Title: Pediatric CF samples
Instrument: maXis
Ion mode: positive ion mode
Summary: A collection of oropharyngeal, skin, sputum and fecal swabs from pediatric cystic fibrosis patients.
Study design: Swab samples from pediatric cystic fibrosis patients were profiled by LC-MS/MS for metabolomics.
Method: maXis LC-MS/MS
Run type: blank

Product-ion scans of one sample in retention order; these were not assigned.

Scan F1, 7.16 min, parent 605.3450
365.1393:9 338.1091:18 337.1023:100 292.2336:2 291.2240:10

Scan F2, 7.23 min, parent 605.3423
603.0958:6 528.9911:6 514.8984:6 462.8122:7 450.7576:7 394.9594:6 389.1030:6 366.1518:9 366.1342:7 365.1284:11 342.9526:8 338.1071:27 337.1070:100 336.1033:5 331.2135:8 294.1334:7 293.1680:13 293.1391:7 291.2255:35 261.1028:9 142.9295:9 120.9875:9

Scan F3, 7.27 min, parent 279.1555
202.0112:3 168.0347:4 150.0246:13 149.0191:100 122.0242:4 121.0252:18 109.0176:3 93.0257:2

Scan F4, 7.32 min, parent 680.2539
367.1361:3 366.1366:24 365.1336:100 338.1034:10 337.1024:46

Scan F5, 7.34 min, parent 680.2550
367.1406:3 366.1389:23 365.1342:100 338.1046:7 337.1017:42

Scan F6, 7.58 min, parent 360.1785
347.9944:4 342.9045:3 323.1571:3 318.1551:3 307.2373:3 291.1499:5 283.1552:2 257.1246:3 254.8790:3 249.1604:3 200.0891:3 175.0173:3 164.0739:7 163.0718:46 106.0312:13 105.0291:100 77.0321:3

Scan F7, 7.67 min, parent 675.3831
365.1946:2 365.1340:100 362.2717:3 361.2685:11 337.1029:50 163.0751:4

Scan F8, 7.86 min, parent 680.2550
367.1412:3 366.1371:26 365.1332:100 338.1063:11 337.1021:55

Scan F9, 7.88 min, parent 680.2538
366.1380:23 365.1338:100 338.1047:7 337.1023:50

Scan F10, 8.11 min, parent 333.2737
150.0587:7 149.0561:100 106.0325:11 105.0297:74

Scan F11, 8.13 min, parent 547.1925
545.3694:3 524.1212:2 389.0484:3 365.1315:7 360.8411:4 355.1000:3 344.8049:3 338.1668:4 338.1089:17 337.1911:4 337.1033:100 325.1160:3 308.8430:3 306.8400:3 302.8707:3 288.1513:3 274.8688:3 259.9699:3 241.1390:3 233.0746:10 164.9121:5 119.0774:3

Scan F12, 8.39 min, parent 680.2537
367.1413:5 366.1366:22 365.1337:100 338.1066:7 337.1019:43

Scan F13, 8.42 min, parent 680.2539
367.1378:3 366.1383:27 365.1338:100 338.1061:10 337.1017:42

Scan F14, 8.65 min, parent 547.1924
406.7722:5 338.1077:36 337.1038:100 311.1456:5 308.8571:8 306.9561:7 297.8782:6 242.9229:6 234.0703:6 233.0739:25 216.9187:4 206.2243:4 149.0611:6 147.0064:6

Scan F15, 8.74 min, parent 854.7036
811.1246:6 790.5728:6 790.5334:6 677.6547:12 656.6273:11 588.9036:8 575.5051:6 538.6569:6 480.7313:6 364.8013:8 338.0713:6 337.0999:13 333.2741:9 306.8414:6 288.9116:9 269.0949:9 222.8742:12 191.1716:8 185.0622:6 184.0699:100 140.0599:6 104.1096:7

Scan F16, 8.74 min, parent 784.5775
724.5087:6 704.6614:7 602.5197:7 589.2456:8 578.7281:7 508.7582:7 504.7533:6 463.7799:7 445.2310:11 430.1206:6 382.7793:6 312.8697:6 271.1196:6 268.9528:7 242.9792:6 216.9173:6 214.9933:7 206.0443:6 184.1112:7 184.0703:100 146.9788:10 134.9975:6

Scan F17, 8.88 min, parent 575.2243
366.1396:35 365.7181:6 365.1325:100 364.2438:7 338.1064:16 337.1006:76 334.2576:5 301.1434:7 262.1087:12 261.1031:45 235.0833:5 233.0744:7 180.8925:6 177.0783:8 164.9169:10 97.0524:7

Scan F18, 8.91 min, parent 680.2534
367.1414:3 366.1375:26 365.1337:100 338.1062:10 337.1013:46

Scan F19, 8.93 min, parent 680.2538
367.1419:3 366.1380:23 365.1340:100 338.1052:7 337.1030:41

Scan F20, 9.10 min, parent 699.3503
680.6461:9 625.5150:7 605.4820:7 381.1022:7 367.3020:6 357.0655:6 355.3004:7 340.1022:6 339.1000:11 338.1090:15 337.2700:6 337.1013:100 326.8092:6 313.1167:7 287.8958:6 264.2509:7 242.8526:6 214.0282:6 194.9980:9 184.0462:7 163.0664:6 110.0969:8

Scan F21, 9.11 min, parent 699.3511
662.6723:8 505.4570:7 428.7999:6 366.1437:9 364.2512:5 343.7853:7 339.1078:5 338.1074:20 337.2600:8 337.1028:100 326.8110:13 308.9001:7 303.1484:7 296.1739:6 265.2546:6 262.2665:7 222.8796:15 184.8853:12 164.9139:7 163.1053:6 163.0670:6 110.1013:6

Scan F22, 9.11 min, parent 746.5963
606.5530:12 605.5441:18 604.5336:6 603.5280:17 437.2493:6 430.9098:5 427.0885:6 410.2793:7 365.1358:17 341.3119:8 339.2844:8 316.7536:8 310.3091:6 300.9618:6 213.1504:8 201.1436:8 185.0810:7 184.0700:100 177.1099:6 147.1215:6 123.1137:7 117.0629:7

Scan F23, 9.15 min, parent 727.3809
651.5667:7 609.0369:9 464.7231:14 406.7615:9 404.8384:7 398.3866:10 382.7895:7 366.1376:10 365.1320:100 339.2835:14 338.2718:8 338.1046:8 337.1023:26 335.2157:7 279.2667:6 272.1148:8 242.8419:7 223.0621:8 216.9200:7 178.1638:8 163.1423:10 125.1273:7

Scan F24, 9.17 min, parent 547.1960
545.3420:9 506.4110:5 365.1265:6 338.1534:6 338.1051:25 337.1010:100 286.8287:5 259.1214:8 233.0726:26 233.0452:9 219.0654:7 165.1077:6 146.9096:6 96.9176:6

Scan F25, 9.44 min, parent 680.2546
367.1399:4 366.1371:28 365.1342:100 338.1083:8 337.1031:46

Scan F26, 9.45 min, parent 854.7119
852.6680:6 797.5906:5 790.5477:12 569.9328:5 539.3204:10 538.3183:11 537.3078:32 472.7420:8 447.2891:9 443.7160:7 405.7740:6 349.2510:6 338.1186:10 337.0972:7 310.8720:8 262.2512:8 233.2306:5 193.1528:7 186.0714:5 184.0714:100 175.1295:8 133.0792:6

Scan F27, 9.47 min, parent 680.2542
367.1382:4 366.1378:21 365.1342:100 338.1063:13 337.1023:50

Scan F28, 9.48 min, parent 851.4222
849.7479:7 848.6782:7 808.0332:12 797.5400:8 791.6021:13 782.6981:7 564.3532:8 537.3098:11 427.7527:8 373.3723:7 352.7992:8 349.2570:11 338.9436:7 337.1053:16 267.1493:8 233.1659:7 186.1156:8 184.0681:100 177.1192:7 175.1353:8 164.9150:7 155.0860:10

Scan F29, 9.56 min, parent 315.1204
313.2640:5 301.1469:7 230.1385:4 158.0502:5 157.0626:6 150.0581:4 149.0554:100 148.8994:4 120.0870:8 106.0312:15 105.0290:89

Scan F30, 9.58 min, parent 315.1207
313.1689:5 312.3667:5 230.1369:9 163.0637:8 150.0591:13 149.0558:100 148.0854:8 133.0952:10 106.0312:6 105.0631:6 105.0291:77 95.0458:7 91.0488:5 77.0338:9

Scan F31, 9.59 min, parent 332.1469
314.1938:2 151.0611:5 150.0593:11 149.0556:100 106.0311:6 105.0288:81 77.0420:3

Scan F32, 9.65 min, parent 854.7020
854.7128:16 654.0047:7 563.3744:7 483.7665:7 445.2227:10 395.0478:7 365.1432:9 337.1023:21 291.2207:14 289.3376:9 273.2030:10 250.2528:8 245.1894:7 233.0169:8 213.1352:9 186.0734:9 185.0717:10 185.0525:8 184.0704:100 149.1305:8 145.0919:8 109.0633:9

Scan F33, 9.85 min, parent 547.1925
545.4186:4 544.3467:4 383.2081:4 365.1320:8 339.1125:4 338.1033:12 337.1010:100 331.1471:5 326.8315:5 298.3443:5 284.8167:4 233.0795:9 227.1113:6 204.0668:4 164.9196:6 158.9583:5 107.0815:5

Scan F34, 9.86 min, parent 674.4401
415.2563:2 365.1343:53 359.1000:2 343.1386:2 338.1075:15 337.1044:100 337.0596:2 336.9845:2 321.3190:3 300.9925:2 177.1104:3 164.0729:2 163.0704:8 149.0564:5

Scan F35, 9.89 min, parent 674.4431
426.7521:3 366.1567:3 365.2005:4 365.1355:90 346.7880:3 338.1062:15 337.1550:4 337.1007:100 335.2393:3 310.8326:3 301.1863:3 226.9461:4 222.8685:3 198.9930:3 198.0599:5 189.0744:4 184.8880:4 172.9784:4 163.0738:16 156.0184:4 117.0871:4 82.0625:5

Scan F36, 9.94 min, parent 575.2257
511.4464:5 507.3498:5 367.1487:4 366.1377:10 365.1340:100 346.9118:4 338.1055:19 337.1028:78 315.1811:4 299.1434:6 271.1068:7 262.1150:5 261.1043:21 257.0270:8 248.0612:6 240.8578:4 233.0738:7 228.9346:5 213.1172:4 156.9450:7 149.0760:5 134.1080:5

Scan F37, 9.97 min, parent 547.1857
365.1255:6 343.2186:6 339.1049:5 338.1028:28 337.1872:7 337.0998:100 331.1759:5 325.1229:6 257.1080:6 252.8746:9 250.8826:9 233.0752:21 230.0863:7 220.9278:5 191.0184:6 180.8919:6 162.9770:9 158.9382:6 132.9812:7

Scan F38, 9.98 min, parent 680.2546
367.1407:3 366.1377:22 365.1350:100 338.1071:7 337.1028:44

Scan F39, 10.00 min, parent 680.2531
367.1384:3 366.1371:24 365.1335:100 338.1051:9 337.1020:45

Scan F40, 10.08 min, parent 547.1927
545.3665:5 476.1291:5 373.1826:6 340.2289:5 338.1072:10 337.1035:100 307.1547:7 270.7984:7 252.8681:5 245.0258:5 242.8392:5 236.0872:6 235.0889:6 233.0765:9 233.0159:5 226.2174:6 224.8811:6 184.8822:21 147.9989:5 140.9681:6 124.0652:6 99.0753:6

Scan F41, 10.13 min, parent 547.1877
545.3759:5 365.1276:5 362.8495:5 338.1115:15 337.2990:5 337.1026:100 298.3442:3 252.8778:5 234.9953:4 234.0768:4 233.0713:5 230.0836:5 218.9218:5 215.0558:5 204.1107:4 203.8961:4 164.9169:4 155.1039:4

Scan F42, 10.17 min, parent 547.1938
441.3385:4 424.2775:4 421.2194:6 340.7424:5 339.1006:4 338.1061:28 337.1022:100 287.0838:5 268.9653:7 257.0987:5 252.9740:6 233.0834:8 232.1061:6 231.0871:5 227.0755:8 182.9277:5

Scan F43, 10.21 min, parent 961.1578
961.1597:30 959.1912:28 958.6818:39 958.1789:100 957.6805:37 661.4316:5 601.4474:8 558.4196:18 557.4245:20 551.8182:5 514.3954:22 513.3962:45 508.3748:8 507.8679:8 488.3260:10 486.3550:6 485.8453:11 466.3069:7 411.3047:6 367.7738:6 293.1324:12 290.1456:6

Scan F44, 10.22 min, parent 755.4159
641.4553:6 618.8895:5 466.3239:7 445.2352:43 399.6990:6 392.3164:6 365.1328:10 361.2690:6 353.7928:5 352.9017:5 339.1104:17 338.1165:13 337.1016:100 331.1869:10 323.1324:6 316.8752:5 234.9940:6 216.9246:8 215.0152:5 184.0728:13 157.1116:6 147.0048:7

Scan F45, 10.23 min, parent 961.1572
961.1572:59 959.1790:42 958.7581:11 958.6857:81 958.1788:100 957.6810:45 619.4517:9 558.4178:16 557.4222:46 515.3881:10 514.3901:32 513.3928:60 508.7630:10 464.3333:16 366.6927:9 359.8733:10 293.1355:31 250.1138:12 249.1093:24 157.0814:9 131.0663:9 124.0844:10

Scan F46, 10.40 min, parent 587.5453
587.5472:100 584.3029:4 389.1840:6 387.1475:4 354.9826:4 337.1048:18 326.8331:5 303.1883:5 295.0325:4 258.0121:7 256.8973:4 216.9258:7 201.1575:7 196.8634:4 159.9888:4 158.0748:5 137.1318:8 120.9825:4 80.9388:5

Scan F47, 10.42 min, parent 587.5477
587.5449:100 585.4651:7 522.9795:7 520.2643:5 446.7078:4 395.2356:7 365.1351:8 337.1010:19 329.1995:4 297.9990:4 295.8943:4 283.3024:6 277.1938:7 271.1082:3 255.9576:6 237.1080:6 226.9492:4 201.9509:5 188.9020:7 162.9940:6 120.9807:10 108.9402:5

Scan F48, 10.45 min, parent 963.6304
963.6387:27 961.7871:9 961.6586:30 961.1557:60 960.6541:100 960.1501:68 959.1824:9 861.4069:5 657.8608:6 601.4318:11 576.8920:5 558.4196:8 557.4066:7 515.3992:7 514.3966:23 513.3935:21 511.3490:7 509.9260:6 488.3199:19 458.2312:5 249.1140:12 203.1240:6

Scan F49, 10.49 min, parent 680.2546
367.1403:3 366.1379:21 365.1344:100 338.1061:8 337.1030:44

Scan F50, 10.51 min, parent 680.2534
367.1399:3 366.1372:24 365.1339:100 338.1068:11 337.1024:48

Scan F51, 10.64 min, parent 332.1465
240.2624:3 229.0696:2 191.0559:2 151.0600:3 150.0585:11 149.0552:100 105.0295:84 91.0484:2

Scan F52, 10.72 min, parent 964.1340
964.1364:13 962.1604:15 961.6655:22 961.1545:56 960.6503:100 960.1469:62 598.5558:5 557.4204:15 514.3952:10 513.3915:38 496.3300:5 489.8176:6 488.2947:5 467.3300:5 466.3091:5 444.7978:6 369.2279:5 355.1712:6 337.1092:5 313.1614:5 166.0862:5 111.1136:6

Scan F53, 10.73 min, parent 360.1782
164.0738:5 163.0716:43 157.0938:2 123.0396:2 106.0325:10 105.0580:4 105.0288:100 77.0317:2

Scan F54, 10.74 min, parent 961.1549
961.1521:72 959.1805:35 958.6828:66 958.1746:100 957.6721:62 689.4998:9 574.3949:5 558.4266:12 557.4196:41 515.3958:5 514.3953:36 513.3906:54 486.3437:6 466.3136:5 365.1315:8 293.1364:10 273.1059:6 249.1092:7 232.1294:6 222.1607:4 165.0892:5 149.0979:5

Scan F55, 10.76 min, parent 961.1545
961.1541:79 959.1805:49 958.6750:88 958.1741:100 957.6681:85 689.4850:10 649.5818:6 558.4202:18 557.4164:32 514.3940:29 513.3922:49 511.3424:5 510.3268:6 508.3627:6 488.8217:17 468.2210:5 444.8018:8 367.2548:6 293.1403:14 249.1103:13 245.1047:6 161.1118:5

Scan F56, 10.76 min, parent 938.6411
938.6368:100 936.7499:23 936.6561:47 936.1505:44 936.0634:11 935.8177:8 935.7395:17 935.6650:58 934.7614:13 934.7090:11 557.4102:14 530.3782:9 514.3934:10 513.3953:52 507.8527:10 310.1944:9 293.1426:11 267.1493:9 249.1103:11 165.0888:11 133.0853:8 99.0362:17

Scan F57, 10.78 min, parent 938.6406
938.6355:100 936.6652:43 936.1678:56 935.6607:34 934.7440:11 601.4376:9 598.3771:9 566.8895:9 563.3470:8 558.4303:16 557.4139:25 532.8644:11 514.3936:18 513.3885:84 464.3404:8 383.2946:8 362.9160:9 337.1083:9 311.1477:9 293.1314:16 292.2277:8 249.1008:9

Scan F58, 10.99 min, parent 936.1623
936.1698:100 933.7108:27 932.7028:13 564.3727:11 558.4276:32 557.4150:32 515.3965:13 514.3907:54 513.3932:94 488.3301:14 454.9519:10 453.3557:10 445.3122:10 444.2997:13 419.8325:13 338.1263:10 293.1345:21 249.1022:13 226.9461:27 175.1323:13 165.0888:26 157.1022:11

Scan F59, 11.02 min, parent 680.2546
367.1387:3 366.1376:22 365.1347:100 338.1048:9 337.1024:43

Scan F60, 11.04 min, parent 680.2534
367.1388:3 366.1372:21 365.1338:100 338.1060:8 337.1025:45
